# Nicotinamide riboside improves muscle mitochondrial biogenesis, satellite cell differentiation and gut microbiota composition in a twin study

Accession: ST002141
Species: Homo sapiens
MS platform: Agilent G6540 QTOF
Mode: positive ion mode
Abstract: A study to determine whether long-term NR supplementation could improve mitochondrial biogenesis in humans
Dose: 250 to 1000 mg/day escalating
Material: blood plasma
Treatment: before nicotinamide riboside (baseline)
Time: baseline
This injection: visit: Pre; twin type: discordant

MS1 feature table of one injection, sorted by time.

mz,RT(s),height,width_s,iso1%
133.103,728,5.4e2,11,-
135.055,728,5.1e2,10,-
208.136,728,4.1e2,7,-
182.136,728,3.9e2,6,-
235.135,729,5.5e2,4,-
309.294,729,5.0e2,3,-
369.347,729,5.0e2,11,-
410.370,729,4.3e2,6,-
311.187,729,4.3e2,7,-
322.286,730,9.1e2,8,-
334.308,730,7.6e2,48,-
440.381,730,6.6e2,14,-
379.325,730,4.2e2,4,-
59.060,730,4.0e2,6,-
341.132,730,3.8e2,6,-
167.154,730,4.9e2,17,-
169.133,730,4.8e2,6,-
89.060,731,5.4e2,20,-
295.224,731,4.0e2,7,-
372.273,731,7.9e2,13,29
138.099,731,5.2e2,7,-
213.146,732,7.2e2,5,-
289.292,732,6.8e2,27,-
297.241,732,5.9e2,6,-
382.321,732,5.3e2,6,-
437.372,732,4.6e2,12,-
133.083,732,4.5e2,10,-
484.398,733,5.8e2,4,-
508.544,733,4.7e2,49,-
218.076,733,4.3e2,4,-
306.280,733,4.9e2,9,-
128.107,733,4.8e2,7,-
121.088,733,4.3e2,7,-
199.130,734,1.1e3,10,-
364.305,734,6.8e2,8,-
356.077,734,5.5e2,47,-
365.348,735,6.5e2,8,-
349.294,735,5.9e2,5,-
223.989,735,5.7e2,17,-
162.063,735,5.6e2,6,-
280.240,735,5.0e2,13,-
294.212,735,4.5e2,7,-
378.327,735,9.0e2,38,-
396.330,735,5.3e2,12,-
226.122,735,4.4e2,8,-
153.102,735,3.8e2,10,-
344.230,736,5.2e2,27,-
181.169,736,4.7e2,5,-
440.381,736,5.9e2,12,-
260.159,736,5.4e2,6,-
157.170,736,5.0e2,6,-
210.162,736,4.8e2,6,-
235.134,736,4.0e2,5,-
252.129,737,3.9e2,6,-
156.113,738,6.7e2,13,-
216.193,738,5.0e2,9,-
498.406,738,5.0e2,7,-
243.205,738,8.0e2,4,-
198.185,738,4.5e2,5,-
224.128,739,6.2e2,16,-
290.285,739,5.7e2,27,-
133.076,739,5.5e2,10,-
392.341,739,4.4e2,18,-
112.039,739,4.3e2,20,-
272.260,739,3.9e2,6,-
297.238,739,3.7e2,4,-
169.087,739,6.8e2,5,-
251.155,739,5.8e2,22,-
542.425,739,4.9e2,7,-
256.225,739,4.8e2,5,-
366.318,740,5.0e2,9,-
428.377,740,4.5e2,3,-
267.171,740,4.1e2,7,-
267.232,740,3.8e2,3,-
558.443,741,5.8e2,11,-
790.587,741,5.0e2,6,-
406.205,741,5.9e2,6,-
199.180,741,5.9e2,10,-
410.348,741,5.2e2,32,-
167.154,741,4.6e2,3,-
184.143,741,3.7e2,9,-
335.276,742,5.3e2,7,-
208.133,742,4.1e2,16,-
226.122,742,5.7e2,4,-
74.096,742,4.4e2,20,-
200.130,742,4.1e2,9,-
379.326,742,3.7e2,8,-
230.173,743,6.2e2,3,-
272.230,743,5.4e2,13,-
163.129,743,4.6e2,10,-
305.270,743,4.4e2,7,-
92.933,743,4.3e2,9,-
429.342,744,5.9e2,15,-
211.143,745,5.8e2,17,-
334.312,746,6.5e2,13,-
289.293,746,5.7e2,7,-
313.330,746,5.0e2,7,-
716.556,746,4.1e2,6,-
199.182,746,4.7e2,4,-
178.125,746,3.9e2,6,-
397.345,747,4.2e2,5,-
